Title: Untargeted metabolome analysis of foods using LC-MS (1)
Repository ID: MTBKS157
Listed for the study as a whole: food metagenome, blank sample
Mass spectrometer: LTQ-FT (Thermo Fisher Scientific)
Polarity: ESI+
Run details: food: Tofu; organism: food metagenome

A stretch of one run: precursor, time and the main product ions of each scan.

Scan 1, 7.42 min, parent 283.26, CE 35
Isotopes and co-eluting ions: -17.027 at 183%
strong (>30%): 265.2959 247.3063 241.8455
medium (5-30%): 209.0970 239.2343 177.0814 213.1655 135.0419 198.9519 95.0142 164.8082
weak (<5%): 109.0407 236.8768 210.9657

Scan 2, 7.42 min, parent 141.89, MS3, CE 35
strong (>30%): 97.8306
medium (5-30%): 113.7943

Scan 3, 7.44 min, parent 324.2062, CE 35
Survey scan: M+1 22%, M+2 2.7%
strong (>30%): 268.1169

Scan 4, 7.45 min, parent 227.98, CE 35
strong (>30%): 186.9078

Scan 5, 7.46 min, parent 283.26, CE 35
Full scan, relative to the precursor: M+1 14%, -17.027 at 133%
strong (>30%): 265.2810 241.9285 247.2536
medium (5-30%): 213.2419 224.8745 202.8889 94.9084 219.1653 238.9331 227.1316
weak (<5%): 155.1428 191.1955 241.2461 164.9120

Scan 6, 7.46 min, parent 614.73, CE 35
strong (>30%): 544.4846 481.6608 578.5453

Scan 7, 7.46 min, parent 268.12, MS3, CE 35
strong (>30%): 212.0430
medium (5-30%): 252.2062

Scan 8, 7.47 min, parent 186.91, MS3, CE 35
strong (>30%): 145.9379 114.8564 142.9147 124.9319
medium (5-30%): 96.8477 145.3043 164.0157
weak (<5%): 172.2758

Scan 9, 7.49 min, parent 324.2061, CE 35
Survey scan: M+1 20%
strong (>30%): 268.2578
weak (<5%): 212.1275

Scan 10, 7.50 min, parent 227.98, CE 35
strong (>30%): 186.8381

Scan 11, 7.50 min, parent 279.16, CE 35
strong (>30%): 204.8401
medium (5-30%): 166.9042 148.9880 261.1003
weak (<5%): 201.1998 134.9359 252.0133

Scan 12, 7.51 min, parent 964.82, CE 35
strong (>30%): 946.3162 853.5541 895.9731

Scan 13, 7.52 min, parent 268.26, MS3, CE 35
strong (>30%): 212.1238
medium (5-30%): 252.1741

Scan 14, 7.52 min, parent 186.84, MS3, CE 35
strong (>30%): 145.9661 124.8596 114.9187 142.9189
medium (5-30%): 96.8002 160.8144 163.7658

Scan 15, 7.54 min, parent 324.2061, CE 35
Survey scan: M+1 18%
strong (>30%): 268.1267

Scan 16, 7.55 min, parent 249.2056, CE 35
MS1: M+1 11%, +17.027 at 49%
strong (>30%): 172.9531
medium (5-30%): 114.9667 174.9013 117.0556 159.0821 231.1325

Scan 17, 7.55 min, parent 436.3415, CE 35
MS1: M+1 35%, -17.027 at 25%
strong (>30%): 391.0726
medium (5-30%): 419.2795

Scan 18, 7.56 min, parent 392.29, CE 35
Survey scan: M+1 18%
strong (>30%): 148.9749 280.0012 149.9933 166.9140 279.0883
medium (5-30%): 260.8231 261.8103 167.8738 350.8753 374.9981
weak (<5%): 346.0997 356.1409 320.8503

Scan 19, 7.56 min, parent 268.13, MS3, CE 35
strong (>30%): 212.0699
medium (5-30%): 252.2203

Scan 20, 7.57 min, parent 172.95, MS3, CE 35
strong (>30%): 116.9243 114.4490
medium (5-30%): 58.8828 60.8656

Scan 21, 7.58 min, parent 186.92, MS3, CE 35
strong (>30%): 145.9323 114.8454 142.8377
medium (5-30%): 124.8646 163.8997 96.8196
weak (<5%): 176.8064

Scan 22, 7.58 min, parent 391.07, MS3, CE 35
strong (>30%): 148.9468 278.9836
medium (5-30%): 167.1801 260.5089 234.0444
weak (<5%): 188.3460 337.1470

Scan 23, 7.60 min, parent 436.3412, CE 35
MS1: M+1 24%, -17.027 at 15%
strong (>30%): 391.0854

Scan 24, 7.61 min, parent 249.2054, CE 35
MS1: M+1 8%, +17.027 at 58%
strong (>30%): 172.9329
medium (5-30%): 231.1390 175.0018 117.0726
weak (<5%): 207.8887 191.0031

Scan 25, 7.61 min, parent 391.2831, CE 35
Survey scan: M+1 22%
strong (>30%): 279.9390 149.0323 278.7684 150.0156 261.7905 166.8771 167.8793
medium (5-30%): 261.1167 361.3928 351.2077 250.3034
weak (<5%): 313.6612 375.2740

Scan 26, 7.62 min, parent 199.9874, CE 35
strong (>30%): 158.9506

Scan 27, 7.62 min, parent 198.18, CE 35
strong (>30%): 156.8677 96.9623 107.0779 121.0058 82.8764 180.1074 113.9459 93.0446
medium (5-30%): 110.9347 100.1057 72.0316 135.0447 80.8860 68.9216

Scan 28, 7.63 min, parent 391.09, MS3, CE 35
strong (>30%): 342.2278 148.9059 166.8566 278.9815
medium (5-30%): 210.4276

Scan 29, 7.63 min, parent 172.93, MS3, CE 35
strong (>30%): 116.7261 114.8126

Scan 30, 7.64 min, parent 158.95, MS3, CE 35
strong (>30%): 96.9023 114.8480
medium (5-30%): 116.7694

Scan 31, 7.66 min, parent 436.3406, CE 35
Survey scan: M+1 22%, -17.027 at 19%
strong (>30%): 391.0587

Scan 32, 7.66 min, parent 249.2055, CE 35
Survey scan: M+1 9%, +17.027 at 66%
strong (>30%): 172.9297
medium (5-30%): 174.8801 230.8984
weak (<5%): 220.7979 202.9630

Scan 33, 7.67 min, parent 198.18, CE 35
strong (>30%): 156.9795 97.0096 82.9562 121.0561 106.9224 180.0698 128.0345
medium (5-30%): 80.9446 111.0134 114.0204 68.8953 94.9975 100.0044 135.0517

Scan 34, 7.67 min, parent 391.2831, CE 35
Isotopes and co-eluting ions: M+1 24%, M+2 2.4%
strong (>30%): 148.9663 280.0255 279.1625 149.9538 166.8421
medium (5-30%): 168.0251 261.1957 375.1116 351.0406 261.8796
weak (<5%): 374.2321 295.0536

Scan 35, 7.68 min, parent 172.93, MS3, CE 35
strong (>30%): 116.7994 50.8523
medium (5-30%): 114.6203

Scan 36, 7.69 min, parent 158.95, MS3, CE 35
strong (>30%): 96.8719 114.9699

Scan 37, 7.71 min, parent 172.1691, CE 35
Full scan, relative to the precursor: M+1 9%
strong (>30%): 130.9197
weak (<5%): 125.9544

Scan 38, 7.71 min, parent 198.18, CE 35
strong (>30%): 120.9939 97.0163 107.0139 82.9602 157.0014 180.1280 110.9739 81.0015 93.0156
medium (5-30%): 68.8795 100.0780 95.0084 181.1843 135.0756

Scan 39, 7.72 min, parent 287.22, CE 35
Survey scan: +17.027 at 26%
strong (>30%): 225.0259 182.8789 268.7780 224.1546 246.1812
medium (5-30%): 199.1333 198.1530 187.1553 119.0226 242.9320 161.1031 272.1706

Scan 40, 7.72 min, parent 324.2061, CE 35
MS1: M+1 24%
strong (>30%): 269.1204
medium (5-30%): 268.1673
weak (<5%): 307.1444

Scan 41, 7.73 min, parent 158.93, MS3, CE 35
strong (>30%): 96.8471
medium (5-30%): 114.8586 130.9987 129.2080
weak (<5%): 100.8493

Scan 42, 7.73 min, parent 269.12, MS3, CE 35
strong (>30%): 213.1740
medium (5-30%): 212.2247

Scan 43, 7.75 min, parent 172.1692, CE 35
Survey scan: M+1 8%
strong (>30%): 130.8766
weak (<5%): 155.1921 154.1241

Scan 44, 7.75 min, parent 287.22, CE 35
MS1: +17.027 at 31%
strong (>30%): 222.9632 269.0589 199.0711 206.2393 241.1803
medium (5-30%): 224.8720 251.0867 231.2703 125.0119 212.9788 244.9983 162.9737 204.1306
weak (<5%): 157.0534

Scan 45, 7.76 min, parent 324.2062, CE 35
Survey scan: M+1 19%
strong (>30%): 269.2457
medium (5-30%): 268.1608 213.1195

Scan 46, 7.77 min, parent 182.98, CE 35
strong (>30%): 141.8370

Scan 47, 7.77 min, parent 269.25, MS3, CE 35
strong (>30%): 213.0983 212.0617
medium (5-30%): 253.0173

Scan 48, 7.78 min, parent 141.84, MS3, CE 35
strong (>30%): 97.8140
medium (5-30%): 113.8974

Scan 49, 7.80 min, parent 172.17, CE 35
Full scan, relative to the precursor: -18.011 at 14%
strong (>30%): 160.7993 154.0428 112.8977
medium (5-30%): 71.9093 126.0501 88.9701

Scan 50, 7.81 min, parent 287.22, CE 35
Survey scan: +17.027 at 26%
strong (>30%): 246.0855 225.0357 199.0982 268.9364 241.2564

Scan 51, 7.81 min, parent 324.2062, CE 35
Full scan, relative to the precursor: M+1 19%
strong (>30%): 269.1428
medium (5-30%): 268.1799

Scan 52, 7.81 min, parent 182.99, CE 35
strong (>30%): 141.8280

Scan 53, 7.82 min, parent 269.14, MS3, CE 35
strong (>30%): 213.1230 212.1151
weak (<5%): 241.2366 186.5133

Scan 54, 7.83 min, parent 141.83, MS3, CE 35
strong (>30%): 97.8948
medium (5-30%): 113.9614

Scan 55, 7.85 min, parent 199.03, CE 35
strong (>30%): 181.2011 157.9314 163.0920 111.0786 155.0163
medium (5-30%): 114.0197 125.0553 68.9694 120.9223 92.9140 128.0460 140.8272 85.9859 71.0245

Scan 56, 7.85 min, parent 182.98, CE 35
strong (>30%): 141.9129

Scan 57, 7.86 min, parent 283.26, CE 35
strong (>30%): 265.2584 247.2315
medium (5-30%): 241.9598 224.9011 177.0992
weak (<5%): 163.0563 153.0640 143.0740 109.0096 150.8686 141.0930 238.1247 111.0210 94.9766

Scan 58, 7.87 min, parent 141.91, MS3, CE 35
strong (>30%): 97.8289
medium (5-30%): 113.9265

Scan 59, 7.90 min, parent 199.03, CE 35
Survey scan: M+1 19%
strong (>30%): 158.0835 106.9133 181.0069 111.0237 121.0729 114.0789
medium (5-30%): 162.8443 112.8987 155.0808 98.0914 67.0288 183.9066 155.8018 115.0671

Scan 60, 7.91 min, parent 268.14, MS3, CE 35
strong (>30%): 212.1402
medium (5-30%): 252.2615
